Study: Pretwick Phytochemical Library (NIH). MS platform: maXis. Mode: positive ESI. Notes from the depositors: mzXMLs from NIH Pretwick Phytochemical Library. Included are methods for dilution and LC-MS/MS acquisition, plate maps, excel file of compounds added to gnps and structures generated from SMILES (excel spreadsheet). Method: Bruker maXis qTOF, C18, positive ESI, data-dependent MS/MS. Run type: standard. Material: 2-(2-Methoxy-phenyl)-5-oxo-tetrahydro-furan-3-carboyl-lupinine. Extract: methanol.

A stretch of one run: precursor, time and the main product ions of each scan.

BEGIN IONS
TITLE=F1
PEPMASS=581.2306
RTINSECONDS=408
196.947 11
217.104 12
240.964 9
252.874 12
261.173 10
276.125 10
301.086 10
302.207 100
303.088 13
303.151 11
303.209 25
304.223 10
347.131 11
408.195 10
411.154 10
449.160 10
465.237 10
499.337 12
537.256 10
541.221 10
548.862 13
554.404 10
END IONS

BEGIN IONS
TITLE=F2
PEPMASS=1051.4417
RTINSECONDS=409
537.394 100
538.398 35
539.396 10
END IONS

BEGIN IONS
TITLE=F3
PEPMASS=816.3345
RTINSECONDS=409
115.019 4
148.082 4
184.889 4
195.934 4
199.798 4
216.937 4
230.881 4
292.354 4
303.189 4
303.262 4
320.875 5
457.244 4
490.526 5
520.345 4
535.622 4
537.393 100
537.458 4
538.395 51
539.392 12
540.380 4
540.439 4
541.300 5
END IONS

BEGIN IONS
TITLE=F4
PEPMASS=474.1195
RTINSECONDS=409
105.073 45
119.049 57
121.066 46
129.067 35
146.100 43
159.116 35
163.102 41
175.116 95
180.949 45
192.186 42
193.132 36
202.120 100
220.130 66
222.124 38
238.143 48
280.157 38
348.166 43
363.154 42
387.170 36
414.262 52
419.332 34
455.336 36
END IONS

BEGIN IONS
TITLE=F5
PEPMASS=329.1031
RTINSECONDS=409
102.913 29
118.928 23
140.929 29
144.936 59
156.979 29
162.935 100
164.940 31
165.122 22
170.981 29
173.027 27
173.103 27
179.040 23
192.092 30
202.961 27
206.975 21
230.229 21
233.952 32
236.005 31
241.269 21
249.012 29
274.019 29
277.026 23
END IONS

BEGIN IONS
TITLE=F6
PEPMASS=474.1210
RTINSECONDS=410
118.059 18
147.121 17
158.096 17
165.122 21
173.083 18
174.132 20
175.114 22
175.119 17
184.111 15
193.125 18
202.120 100
204.125 18
220.130 37
221.140 19
238.151 19
239.137 15
302.137 26
303.134 21
336.815 17
362.152 40
414.261 16
415.267 18
END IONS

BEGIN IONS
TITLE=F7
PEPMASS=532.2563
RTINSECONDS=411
143.020 100
145.906 58
148.172 51
153.086 48
173.960 32
181.021 52
198.007 64
216.981 77
217.124 35
252.150 42
268.125 49
304.153 37
334.136 39
343.735 36
385.167 46
385.203 39
436.288 29
451.272 34
482.397 45
490.350 29
529.396 48
530.331 51
END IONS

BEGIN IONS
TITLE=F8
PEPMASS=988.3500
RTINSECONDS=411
152.103 13
175.115 10
201.868 10
202.116 17
220.125 9
238.145 18
263.126 11
280.162 9
286.038 10
291.919 13
343.938 11
362.154 9
363.164 9
393.224 10
462.216 10
471.300 10
474.282 100
475.233 14
475.288 37
476.294 12
526.826 11
537.383 11
END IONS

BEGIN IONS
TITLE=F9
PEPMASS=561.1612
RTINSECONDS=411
107.961 67
118.083 100
123.976 72
130.066 67
144.929 59
177.053 62
223.145 56
231.006 54
233.919 59
237.166 59
241.154 69
282.294 62
285.070 57
286.180 57
476.223 57
476.848 64
480.358 59
484.918 56
507.577 57
532.363 72
542.639 75
559.349 84
END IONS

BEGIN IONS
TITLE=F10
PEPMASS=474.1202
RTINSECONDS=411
106.063 26
109.064 30
119.050 42
131.087 36
136.923 28
147.081 27
149.016 31
156.076 27
171.038 31
175.112 26
202.118 100
202.156 31
209.944 28
216.108 34
220.133 39
226.146 28
227.192 27
302.123 28
362.160 27
363.152 34
414.144 30
472.256 31
END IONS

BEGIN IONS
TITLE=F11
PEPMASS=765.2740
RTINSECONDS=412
173.080 32
222.156 27
249.150 26
251.137 25
273.180 24
340.143 28
374.166 36
385.183 25
442.927 32
499.836 25
503.330 24
524.285 38
531.601 29
537.396 100
540.416 37
558.559 32
566.873 37
569.311 25
601.460 27
615.684 32
664.472 33
691.449 34
END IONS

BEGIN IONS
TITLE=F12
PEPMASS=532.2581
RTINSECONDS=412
115.018 68
123.118 96
128.952 92
135.077 82
136.079 66
143.017 72
144.015 90
145.018 100
161.025 88
180.997 66
183.092 96
216.987 88
234.996 84
238.104 68
245.133 58
265.258 78
275.187 68
293.079 86
294.239 60
331.406 66
422.219 56
529.351 72
END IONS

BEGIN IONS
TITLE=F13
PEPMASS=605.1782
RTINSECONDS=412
184.892 20
190.957 22
226.245 32
230.933 22
236.125 24
238.037 22
243.183 20
265.958 20
308.109 36
333.270 37
369.193 38
384.079 28
387.186 22
504.090 34
537.393 100
538.394 66
539.371 25
539.408 29
544.347 22
547.336 20
567.110 31
603.405 22
END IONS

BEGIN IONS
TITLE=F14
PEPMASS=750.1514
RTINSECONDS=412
147.093 17
148.934 16
189.012 20
226.940 15
257.171 19
375.125 17
383.783 14
386.477 15
400.309 23
455.132 17
504.300 16
519.288 16
537.380 21
557.219 20
581.308 15
653.315 31
694.356 15
694.776 16
695.362 24
709.377 100
710.388 14
711.373 39
END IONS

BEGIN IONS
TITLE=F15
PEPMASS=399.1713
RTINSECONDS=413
105.070 96
135.003 65
142.980 73
149.175 10
162.973 87
195.113 98
214.128 100
285.093 73
300.078 92
313.121 85
313.206 10
326.194 58
397.299 75
END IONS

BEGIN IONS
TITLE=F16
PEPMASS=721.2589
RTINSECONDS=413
185.881 41
193.919 45
211.058 39
249.040 53
253.866 35
375.290 36
383.174 48
396.815 39
433.262 42
440.705 35
525.274 45
526.291 45
537.388 100
565.111 39
573.335 47
600.903 40
603.409 41
626.391 43
639.530 38
676.561 39
713.901 44
718.572 41
END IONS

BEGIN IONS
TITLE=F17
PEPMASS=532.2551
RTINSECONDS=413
97.065 35
102.091 38
123.047 44
143.017 100
145.018 37
160.089 40
161.025 44
175.046 43
177.125 43
189.124 28
195.138 38
202.850 47
315.220 51
353.104 37
385.169 45
404.188 31
425.862 53
450.168 31
457.214 27
461.364 39
494.235 48
529.281 45
END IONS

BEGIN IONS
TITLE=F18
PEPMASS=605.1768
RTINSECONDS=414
174.078 42
181.149 39
238.983 26
270.126 24
275.061 27
282.271 23
283.905 36
286.112 16
312.980 27
350.230 28
351.408 32
387.025 27
410.377 22
411.160 21
523.446 24
535.923 30
537.390 100
538.388 39
539.421 30
558.394 14
562.205 23
603.434 27
END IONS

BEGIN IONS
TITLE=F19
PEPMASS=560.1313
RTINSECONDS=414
99.079 91
109.101 68
133.093 55
150.126 57
174.131 73
197.072 50
200.141 75
202.136 64
229.143 57
246.146 79
266.929 71
320.051 55
342.198 62
385.812 75
386.011 100
386.168 55
390.832 86
429.286 59
441.282 52
495.307 70
500.302 89
558.361 59
END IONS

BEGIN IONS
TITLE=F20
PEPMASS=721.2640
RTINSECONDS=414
161.030 46
226.938 33
234.083 51
234.150 36
270.973 44
275.140 38
284.831 47
291.205 36
353.160 40
355.280 43
379.908 37
448.738 47
505.386 44
525.275 40
537.388 100
538.395 52
540.397 41
633.379 43
675.444 52
687.388 33
719.399 33
719.533 56
END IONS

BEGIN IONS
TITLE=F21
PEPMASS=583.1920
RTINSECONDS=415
142.940 66
155.072 73
175.075 73
177.066 48
203.151 55
211.102 70
213.154 78
219.132 69
235.049 64
252.093 100
276.069 61
282.281 56
311.282 80
379.210 77
399.946 56
497.355 55
547.270 73
561.360 55
574.646 73
578.536 50
580.721 69
581.403 55
END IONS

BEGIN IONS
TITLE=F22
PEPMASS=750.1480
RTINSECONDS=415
97.063 16
132.992 17
226.122 19
228.092 15
233.027 18
314.895 16
318.035 18
335.690 18
537.365 32
601.103 17
654.321 19
680.231 16
695.352 23
695.405 16
705.423 21
708.445 15
709.376 100
710.379 33
710.386 63
711.372 42
711.462 25
711.611 22
END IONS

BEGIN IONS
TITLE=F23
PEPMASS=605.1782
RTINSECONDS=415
178.946 12
227.141 11
271.173 11
304.156 11
306.688 12
366.902 9
370.739 9
376.301 11
390.277 10
403.164 9
429.306 12
432.123 10
449.299 13
491.284 9
508.141 10
537.389 100
538.400 24
538.474 10
539.395 15
544.327 13
602.939 16
603.433 10
END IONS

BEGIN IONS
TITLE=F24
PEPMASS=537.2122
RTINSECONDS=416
127.934 76
137.118 70
160.112 58
171.119 73
173.135 62
186.088 59
211.837 62
219.188 64
223.092 64
245.139 70
265.972 76
369.217 100
385.169 81
401.201 69
403.017 84
424.783 87
437.299 73
439.328 62
446.095 62
468.480 65
481.886 59
534.368 68
END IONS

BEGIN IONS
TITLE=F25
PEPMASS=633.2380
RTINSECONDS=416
104.096 57
131.078 100
226.950 89
290.177 49
302.209 55
303.220 50
334.234 65
338.922 46
338.992 57
361.157 47
364.907 72
382.867 62
439.228 66
487.833 49
510.451 77
521.318 50
554.043 69
556.811 49
589.436 58
596.283 53
618.473 50
629.305 47
END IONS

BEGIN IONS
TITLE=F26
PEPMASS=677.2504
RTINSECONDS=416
96.922 49
163.003 43
184.895 65
191.147 44
194.922 43
201.088 45
220.992 42
280.892 42
308.172 52
356.343 49
385.179 81
395.248 42
481.222 43
502.242 45
513.946 45
528.769 45
531.381 51
537.397 100
555.342 53
620.290 60
659.449 47
675.411 55
END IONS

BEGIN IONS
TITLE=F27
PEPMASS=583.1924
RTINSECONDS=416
165.091 40
174.131 56
184.887 31
199.131 38
211.094 100
229.110 30
240.920 44
242.969 33
244.949 46
261.164 40
308.176 39
313.090 35
353.105 34
362.232 45
364.060 38
386.160 30
447.294 34
479.190 43
563.377 32
564.691 35
581.260 32
581.348 39
END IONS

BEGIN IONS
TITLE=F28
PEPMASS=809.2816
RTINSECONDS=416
158.966 49
184.890 30
226.949 54
235.957 47
253.191 39
284.039 53
294.946 41
299.214 41
302.850 32
303.976 35
357.249 34
402.933 31
473.356 29
502.862 51
522.955 39
537.388 100
538.394 43
538.429 87
539.386 28
539.431 29
614.051 35
794.527 34
END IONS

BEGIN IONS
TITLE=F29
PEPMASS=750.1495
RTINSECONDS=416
235.165 12
236.158 10
255.111 10
329.102 13
363.829 14
387.209 10
409.160 12
447.168 12
487.195 11
525.461 14
536.191 11
537.397 13
584.234 11
691.669 10
693.360 18
694.328 13
695.356 14
709.371 100
710.386 51
711.129 10
711.363 25
712.385 16
END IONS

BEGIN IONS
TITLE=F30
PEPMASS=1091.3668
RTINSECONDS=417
209.031 18
216.916 15
242.959 14
286.241 13
294.939 18
308.948 14
393.114 15
409.147 15
410.155 14
411.135 13
486.787 17
498.880 14
537.388 20
548.143 13
550.181 16
573.333 14
577.336 84
577.404 13
578.327 32
579.328 100
807.200 14
843.349 14
END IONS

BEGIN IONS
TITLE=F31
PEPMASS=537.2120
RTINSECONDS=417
163.110 65
203.120 63
216.991 71
219.118 53
239.118 63
275.322 79
353.161 65
369.198 65
370.236 68
372.121 60
374.239 100
378.235 76
401.217 54
442.772 66
456.279 66
464.500 65
479.769 54
486.563 56
486.778 58
505.731 56
528.550 57
535.445 56
END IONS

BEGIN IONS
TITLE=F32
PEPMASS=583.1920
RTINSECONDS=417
97.106 77
107.092 100
132.117 57
133.086 91
211.105 87
212.098 72
214.053 66
216.181 77
239.153 72
244.940 62
262.168 72
277.105 70
282.278 87
311.304 70
328.214 64
358.220 58
385.242 81
409.310 58
412.154 85
448.284 58
495.286 72
581.368 58
END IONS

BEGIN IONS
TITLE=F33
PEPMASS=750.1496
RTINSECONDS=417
181.104 11
211.140 11
236.122 11
307.170 11
352.805 18
387.199 11
443.468 12
488.193 17
521.236 12
525.270 12
530.322 14
537.399 19
538.369 12
634.463 12
693.350 19
694.361 19
695.336 21
709.377 70
710.382 100
711.375 24
712.374 23
713.392 12
END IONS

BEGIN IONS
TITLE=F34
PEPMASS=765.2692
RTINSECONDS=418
132.051 35
134.999 29
158.969 24
184.895 24
241.297 22
250.182 30
336.184 35
375.202 27
386.157 27
388.326 34
401.169 24
409.049 22
511.296 25
511.377 24
537.387 100
543.948 30
581.423 30
596.920 29
659.546 42
699.990 25
705.583 23
749.191 24
END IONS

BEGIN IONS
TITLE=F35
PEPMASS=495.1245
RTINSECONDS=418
133.059 35
133.868 38
135.045 35
139.068 31
147.038 29
151.052 38
161.057 60
162.095 42
167.070 29
168.081 35
185.080 100
201.108 30
207.064 39
225.074 44
226.074 29
231.178 30
235.142 51
254.872 32
280.152 29
368.200 35
433.256 52
493.296 45
END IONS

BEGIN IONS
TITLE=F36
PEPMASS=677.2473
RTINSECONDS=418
203.994 34
216.981 44
239.005 47
243.103 42
247.028 29
252.890 35
275.055 35
309.277 37
360.239 38
379.207 37
420.246 39
444.319 33
537.321 30
537.401 100
538.390 53
539.371 37
539.401 31
632.604 41
648.425 35
674.375 37
675.400 34
675.455 51
END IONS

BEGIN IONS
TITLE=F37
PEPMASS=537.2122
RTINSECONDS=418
144.965 37
159.089 41
193.117 46
200.863 49
216.985 41
226.120 46
255.222 43
319.255 44
321.710 37
331.098 38
341.209 37
359.129 39
369.201 100
371.204 45
374.209 37
385.172 52
438.340 37
501.542 48
513.590 62
533.825 41
534.456 43
535.328 40
END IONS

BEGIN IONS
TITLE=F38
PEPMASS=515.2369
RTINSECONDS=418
105.000 6
107.969 6
111.117 6
115.022 21
115.956 6
117.015 6
133.029 12
135.027 5
137.130 6
143.016 100
144.017 10
145.011 12
146.021 6
156.950 7
161.024 17
162.892 6
163.154 7
239.052 5
265.174 6
408.341 6
445.301 6
512.851 7
END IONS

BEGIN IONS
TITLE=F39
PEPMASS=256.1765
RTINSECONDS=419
94.994 13
102.093 100
114.097 81
130.125 56
155.085 51
161.806 60
166.139 57
172.172 58
186.186 62
214.208 44
226.152 47
239.178 57
END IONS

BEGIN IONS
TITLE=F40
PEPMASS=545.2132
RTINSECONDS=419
112.994 31
162.937 30
171.111 40
216.978 33
218.998 41
305.137 30
320.857 34
329.105 39
349.187 100
352.802 42
387.825 30
438.290 37
477.297 36
482.297 37
490.223 35
496.341 36
511.144 31
517.196 31
529.548 36
538.919 36
542.399 36
543.131 33
END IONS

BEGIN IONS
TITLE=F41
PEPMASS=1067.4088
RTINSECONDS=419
129.991 12
175.959 11
226.949 12
240.979 12
313.147 12
329.763 11
353.161 12
371.388 15
375.153 15
435.241 10
509.247 11
537.390 34
538.398 18
539.392 16
551.425 11
552.401 13
553.366 100
554.227 11
554.367 60
555.270 18
555.367 19
1001.585 11
END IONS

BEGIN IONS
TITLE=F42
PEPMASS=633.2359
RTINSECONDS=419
137.130 79
158.965 94
183.025 66
203.029 51
291.882 55
294.943 70
329.109 98
339.238 79
385.176 51
388.841 72
403.137 72
407.208 57
438.699 51
495.286 79
536.390 64
537.372 83
538.374 68
538.420 45
541.009 100
545.253 87
547.076 87
631.554 92
END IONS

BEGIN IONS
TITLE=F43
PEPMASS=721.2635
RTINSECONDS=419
125.094 31
142.931 54
184.895 49
206.126 41
226.955 49
307.272 56
321.185 39
356.122 43
387.022 36
388.076 30
402.762 37
525.964 36
537.397 100
539.399 47
540.569 34
650.500 66
657.488 51
691.466 44
715.962 41
719.247 31
719.385 49
719.535 74
END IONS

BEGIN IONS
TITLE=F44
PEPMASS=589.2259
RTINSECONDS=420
151.870 79
184.879 62
195.108 61
203.057 86
219.176 71
252.871 73
262.284 55
271.957 57
298.161 64
337.114 55
351.218 59
363.904 62
393.224 71
414.270 66
462.216 89
530.418 59
538.867 84
547.164 100
559.401 91
560.032 71
562.370 75
587.398 70
END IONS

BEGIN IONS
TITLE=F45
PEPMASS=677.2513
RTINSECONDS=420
180.096 42
197.044 39
226.095 49
251.143 41
265.838 36
287.059 41
355.104 41
359.808 41
491.355 37
527.479 43
537.383 66
538.396 100
539.392 44
555.351 42
572.926 38
617.383 55
641.036 58
649.413 45
664.908 54
674.401 39
675.398 37
675.464 46
END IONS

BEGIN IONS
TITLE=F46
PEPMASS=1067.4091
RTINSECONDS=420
133.098 12
176.847 10
191.012 11
226.946 12
425.115 12
453.549 11
471.504 15
474.248 11
537.394 10
538.394 29
549.275 11
551.416 17
552.414 10
553.367 100
554.368 35
555.363 19
556.176 11
556.253 24
556.370 13
593.816 11
705.297 14
801.216 12
END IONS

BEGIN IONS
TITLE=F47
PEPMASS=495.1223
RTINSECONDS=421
101.960 72
119.069 56
123.076 43
138.064 61
151.125 53
165.057 100
168.076 43
183.071 44
185.082 62
186.082 54
193.092 54
224.106 40
227.093 51
233.134 68
257.142 72
263.123 44
320.115 42
434.245 58
434.274 44
456.317 49
492.392 44
493.269 58
END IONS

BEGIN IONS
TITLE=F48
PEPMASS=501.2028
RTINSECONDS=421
167.074 82
210.062 75
225.150 60
237.132 80
242.014 65
277.735 76
288.312 69
305.157 100
308.119 82
327.158 67
337.034 60
339.193 73
373.297 69
391.868 87
395.109 62
404.152 64
437.898 58
470.075 58
479.568 64
482.436 71
496.668 75
499.338 87
END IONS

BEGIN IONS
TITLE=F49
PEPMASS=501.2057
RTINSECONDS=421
137.060 57
140.101 94
149.069 85
150.983 74
180.978 80
182.981 81
184.891 80
199.092 74
205.135 72
237.874 83
241.157 78
243.149 59
278.083 80
311.089 76
329.191 74
357.128 63
365.816 65
371.732 63
415.859 69
473.117 100
486.176 63
497.781 83
END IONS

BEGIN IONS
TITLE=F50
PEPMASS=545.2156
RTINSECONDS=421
99.135 66
125.834 100
161.993 95
172.938 80
182.946 90
194.913 75
202.966 59
212.011 77
220.980 75
230.993 61
291.072 77
294.898 80
309.959 74
354.223 66
371.188 87
435.207 70
447.259 61
451.715 62
498.923 59
499.693 89
515.250 67
527.643 66
END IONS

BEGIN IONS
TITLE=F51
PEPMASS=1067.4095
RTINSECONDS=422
226.955 12
265.961 14
314.983 14
359.702 12
395.433 14
419.784 13
421.192 14
496.246 16
506.500 14
538.388 20
548.355 15
549.370 15
550.362 13
551.400 25
552.397 14
553.230 13
553.365 100
554.370 43
555.261 24
555.366 38
556.271 14
620.790 13
END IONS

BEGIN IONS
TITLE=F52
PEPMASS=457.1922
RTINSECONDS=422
112.140 45
212.921 43
243.028 59
244.143 67
252.883 35
258.014 86
261.121 47
273.005 75
279.070 82
301.144 55
311.261 100
332.232 69
373.088 37
393.307 76
396.978 31
401.224 76
404.408 57
410.119 73
414.200 73
439.319 61
445.237 67
448.295 75
END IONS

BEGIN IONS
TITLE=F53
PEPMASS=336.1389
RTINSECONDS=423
111.083 3
136.111 2
137.093 2
150.091 13
151.094 3
152.108 12
153.111 2
164.106 2
194.081 8
195.089 20
224.127 100
225.130 11
226.131 2
END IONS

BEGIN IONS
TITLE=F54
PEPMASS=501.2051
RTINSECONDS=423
103.057 81
119.954 90
133.059 62
136.071 88
147.079 66
151.035 67
161.058 62
184.884 67
193.055 100
205.127 66
222.043 98
223.053 81
238.067 69
270.247 71
305.153 69
314.270 64
368.390 76
380.343 64
437.223 83
456.330 78
490.579 76
499.422 64
END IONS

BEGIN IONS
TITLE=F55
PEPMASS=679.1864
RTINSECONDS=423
128.954 46
129.062 51
145.932 100
149.057 47
157.081 51
162.130 59
219.179 59
244.912 49
247.012 45
259.144 59
283.258 47
291.901 46
301.186 55
323.185 44
335.282 46
369.204 46
379.255 48
401.233 75
538.349 49
538.397 51
677.373 45
677.483 72
END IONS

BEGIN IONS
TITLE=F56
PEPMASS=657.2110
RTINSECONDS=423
107.052 14
149.060 22
159.079 13
161.081 9
163.054 6
163.110 58
164.113 11
219.170 14
220.178 7
267.121 85
268.128 12
269.129 8
304.354 8
323.184 100
324.185 23
415.174 26
416.179 21
417.203 7
471.241 17
472.241 7
527.297 21
528.305 13
END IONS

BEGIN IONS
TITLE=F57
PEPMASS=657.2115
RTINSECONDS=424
107.049 12
146.850 9
149.060 25
149.087 8
163.111 47
164.115 13
205.126 13
205.167 7
219.175 49
220.176 11
267.122 100
273.958 8
294.126 7
323.184 56
324.190 11
325.179 13
329.853 7
415.171 19
433.187 9
471.237 15
472.234 18
527.302 15
END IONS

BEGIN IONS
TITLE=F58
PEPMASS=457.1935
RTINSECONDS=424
157.891 94
305.345 98
314.210 96
315.160 94
318.224 100
346.412 59
403.276 43
404.352 78
418.216 78
435.893 59
451.508 46
455.114 41
END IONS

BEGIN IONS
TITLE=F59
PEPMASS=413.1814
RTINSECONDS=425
109.068 58
199.171 68
217.106 78
218.108 62
225.132 57
225.900 38
289.028 57
316.812 8
336.263 58
342.242 43
349.876 48
359.441 62
377.008 100
379.912 42
408.179 35
408.320 57
411.309 62
411.475 20
END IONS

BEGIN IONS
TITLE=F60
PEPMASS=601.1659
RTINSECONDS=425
117.096 36
144.963 50
159.134 45
163.107 49
219.185 43
246.887 46
294.133 50
313.195 39
331.039 47
331.210 36
387.224 38
397.228 38
403.176 43
447.307 44
447.487 43
449.147 38
472.222 40
507.334 38
537.399 100
559.274 36
598.277 38
598.408 51
END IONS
